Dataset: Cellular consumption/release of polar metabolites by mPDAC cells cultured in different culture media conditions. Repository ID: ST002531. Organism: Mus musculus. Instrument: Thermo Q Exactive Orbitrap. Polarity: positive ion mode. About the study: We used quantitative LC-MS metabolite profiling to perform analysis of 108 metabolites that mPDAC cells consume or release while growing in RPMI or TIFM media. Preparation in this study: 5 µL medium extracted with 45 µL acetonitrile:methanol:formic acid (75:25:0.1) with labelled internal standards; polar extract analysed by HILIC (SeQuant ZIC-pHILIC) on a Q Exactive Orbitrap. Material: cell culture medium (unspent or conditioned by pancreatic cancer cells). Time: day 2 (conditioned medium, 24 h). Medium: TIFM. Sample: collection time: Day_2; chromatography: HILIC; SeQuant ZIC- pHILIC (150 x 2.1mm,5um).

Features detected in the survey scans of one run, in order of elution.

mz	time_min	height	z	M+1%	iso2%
239.150	0.18	4.9e4	-	-	-
185.202	0.69	4.3e4	-	-	-
239.150	0.75	5.0e4	-	-	-
391.962	0.87	4.2e4	-	-	-
159.509	0.95	4.0e4	-	-	-
88.076	1.14	1.0e6	-	-	-
133.063	1.16	3.9e4	-	-	-
423.994	1.18	4.0e4	-	-	-
171.186	1.30	7.9e4	-	-	-
212.085	1.52	4.3e4	-	-	-
144.983	1.56	6.4e5	-	-	-
146.981	1.58	2.6e5	-	-	-
157.170	1.72	2.8e5	-	-	-
700.314	1.76	3.0e5	-	-	-
674.684	1.78	8.0e5	-	-	-
647.460	1.78	5.6e5	-	-	-
804.680	1.78	4.4e5	-	-	-
354.337	1.78	3.2e5	-	-	-
688.609	1.80	9.2e5	-	-	-
646.662	1.80	6.0e5	-	-	-
72.701	1.80	5.3e5	-	-	-
591.497	1.80	3.9e5	-	-	-
480.158	1.80	3.7e5	-	-	-
630.567	1.80	3.6e5	-	-	-
751.622	1.80	3.4e5	-	-	-
91.296	1.80	2.6e5	-	-	-
670.654	1.82	7.9e5	-	-	-
643.634	1.82	7.5e5	-	-	-
79.510	1.82	7.5e5	-	-	-
784.584	1.82	6.8e5	-	-	-
72.814	1.82	5.7e5	-	-	-
341.306	1.82	5.3e5	-	-	-
534.449	1.82	4.7e5	-	-	-
758.570	1.82	4.6e5	-	-	-
670.469	1.82	4.2e5	-	-	-
761.651	1.82	3.7e5	-	-	-
75.719	1.82	3.4e5	-	-	-
90.188	1.82	3.2e5	-	-	-
86.625	1.82	3.1e5	-	-	-
554.176	1.82	3.0e5	-	-	-
250.891	1.82	3.0e5	-	-	-
71.037	1.82	2.9e5	-	-	-
206.678	1.82	2.8e5	-	-	-
74.852	1.82	2.6e5	-	-	-
642.630	1.82	2.6e5	-	-	-
91.855	1.84	8.2e5	-	-	-
828.669	1.84	7.8e5	-	-	-
75.608	1.84	6.8e5	-	-	-
188.446	1.84	6.2e5	-	-	-
149.024	1.84	6.0e5	-	-	-
79.288	1.84	5.5e5	-	-	-
925.742	1.84	5.3e5	-	-	-
159.452	1.84	5.3e5	-	-	-
88.519	1.84	5.1e5	-	-	-
91.407	1.84	5.1e5	-	-	-
271.360	1.84	5.0e5	-	-	-
86.626	1.84	4.9e5	-	-	-
91.297	1.84	3.9e5	-	-	-
837.620	1.84	3.9e5	-	-	-
433.332	1.84	3.8e5	-	-	-
87.298	1.84	3.6e5	-	-	-
350.412	1.84	3.2e5	-	-	-
162.562	1.84	3.0e5	-	-	-
119.328	1.84	2.8e5	-	-	-
672.669	1.86	1.0e6	-	-	-
515.415	1.86	8.2e5	-	-	-
430.390	1.86	7.5e5	-	-	-
458.421	1.86	7.4e5	-	-	-
854.740	1.86	6.5e5	1	57	-
82.514	1.86	6.2e5	-	-	-
819.677	1.86	5.7e5	-	-	-
674.462	1.86	5.7e5	-	-	-
531.276	1.86	5.6e5	-	-	-
523.462	1.86	5.5e5	-	-	-
806.571	1.86	5.3e5	-	-	-
464.336	1.86	5.1e5	-	-	-
648.465	1.86	4.9e5	-	-	-
656.584	1.86	4.4e5	-	-	-
216.328	1.86	3.7e5	-	-	-
168.776	1.86	3.6e5	-	-	-
88.631	1.86	3.6e5	-	-	-
184.730	1.86	3.6e5	-	-	-
264.963	1.86	3.5e5	-	-	-
91.969	1.86	3.5e5	-	-	-
128.710	1.86	3.3e5	-	-	-
224.265	1.86	3.1e5	-	-	-
107.608	1.86	2.7e5	-	-	-
459.352	1.88	9.0e5	-	-	-
91.521	1.88	8.5e5	-	-	-
76.396	1.88	8.5e5	-	-	-
854.584	1.88	8.1e5	-	-	-
834.602	1.88	7.8e5	-	-	-
388.343	1.88	7.2e5	-	-	-
526.433	1.88	6.9e5	-	-	-
335.010	1.88	6.9e5	-	-	-
865.317	1.88	6.7e5	-	-	-
689.612	1.88	6.4e5	-	-	-
463.333	1.88	5.5e5	-	-	-
420.320	1.88	5.5e5	-	-	-
350.417	1.88	5.5e5	-	-	-
792.755	1.88	4.9e5	-	-	-
70.925	1.88	4.8e5	-	-	-
493.329	1.88	4.5e5	-	-	-
384.583	1.88	4.5e5	-	-	-
116.016	1.88	4.4e5	-	-	-
444.406	1.88	4.2e5	-	-	-
138.077	1.88	4.1e5	-	-	-
294.446	1.88	4.0e5	-	-	-
119.084	1.88	3.8e5	-	-	-
256.782	1.88	3.6e5	-	-	-
732.554	1.88	3.1e5	-	-	-
176.484	1.88	3.0e5	-	-	-
89.217	1.88	3.0e5	-	-	-
82.647	1.88	2.9e5	-	-	-
108.151	1.88	2.9e5	-	-	-
97.534	1.88	2.9e5	-	-	-
72.813	1.88	2.6e5	-	-	-
856.756	1.90	9.8e5	-	-	-
808.586	1.90	9.2e5	1	57	-
449.186	1.90	8.6e5	-	-	-
811.563	1.90	8.6e5	-	-	-
760.647	1.90	8.0e5	-	-	-
91.745	1.90	6.7e5	-	-	-
897.720	1.90	6.1e5	-	-	-
351.331	1.90	5.8e5	-	-	-
370.296	1.90	5.7e5	-	-	-
424.365	1.90	5.2e5	-	-	-
734.570	1.90	4.8e5	-	-	-
133.073	1.90	4.4e5	-	-	-
91.744	1.90	4.3e5	-	-	-
250.888	1.90	4.2e5	-	-	-
360.178	1.90	4.1e5	-	-	-
211.764	1.90	4.0e5	-	-	-
802.664	1.90	4.0e5	-	-	-
232.648	1.90	4.0e5	-	-	-
192.272	1.90	3.7e5	-	-	-
165.625	1.90	3.4e5	-	-	-
792.655	1.90	3.2e5	-	-	-
90.412	1.90	3.1e5	-	-	-
92.304	1.90	3.0e5	-	-	-
104.427	1.90	3.0e5	-	-	-
130.864	1.90	2.8e5	-	-	-
146.714	1.90	2.8e5	-	-	-
86.032	1.90	2.7e5	-	-	-
179.950	1.90	2.6e5	-	-	-
798.634	1.92	9.9e5	-	-	-
377.346	1.92	9.6e5	-	-	-
88.967	1.92	9.3e5	-	-	-
836.616	1.92	9.1e5	-	-	-
731.619	1.92	7.2e5	-	-	-
769.669	1.92	7.0e5	-	-	-
421.286	1.92	6.4e5	-	-	-
190.050	1.92	6.3e5	-	-	-
858.771	1.92	6.0e5	-	-	-
503.322	1.92	5.8e5	-	-	-
482.208	1.92	5.5e5	-	-	-
795.773	1.92	5.4e5	-	-	-
586.863	1.92	5.4e5	-	-	-
923.727	1.92	5.4e5	-	-	-
894.701	1.92	5.3e5	-	-	-
159.455	1.92	5.0e5	-	-	-
784.723	1.92	5.0e5	-	-	-
159.571	1.92	4.6e5	-	-	-
92.079	1.92	4.5e5	-	-	-
734.623	1.92	4.5e5	-	-	-
711.575	1.92	4.3e5	-	-	-
767.653	1.92	4.0e5	-	-	-
173.116	1.92	3.9e5	-	-	-
320.608	1.92	3.4e5	-	-	-
129.623	1.92	3.4e5	-	-	-
542.208	1.92	3.2e5	-	-	-
85.212	1.92	3.0e5	-	-	-
99.431	1.92	3.0e5	-	-	-
155.739	1.92	2.8e5	-	-	-
71.804	1.92	2.2e5	-	-	-
504.432	1.94	1.0e6	-	-	-
799.646	1.94	9.9e5	-	-	-
838.631	1.94	7.4e5	-	-	-
487.406	1.94	7.1e5	-	-	-
813.621	1.94	5.9e5	-	-	-
906.261	1.94	5.7e5	1	84	-
898.610	1.94	4.9e5	-	-	-
88.966	1.94	4.4e5	-	-	-
197.556	1.94	4.2e5	-	-	-
88.741	1.94	4.2e5	-	-	-
405.322	1.94	4.2e5	-	-	-
289.275	1.94	3.8e5	-	-	-
149.338	1.94	3.6e5	-	-	-
82.625	1.94	3.4e5	-	-	-
237.908	1.94	3.2e5	-	-	-
141.667	1.94	3.2e5	-	-	-
261.112	1.94	3.1e5	-	-	-
98.849	1.94	3.0e5	-	-	-
162.562	1.94	3.0e5	-	-	-
301.950	1.94	3.0e5	-	-	-
79.622	1.94	2.8e5	-	-	-
80.151	1.94	2.6e5	-	-	-
85.226	1.94	2.4e5	-	-	-
79.398	1.96	8.9e5	-	-	-
638.059	1.96	8.3e5	-	-	-
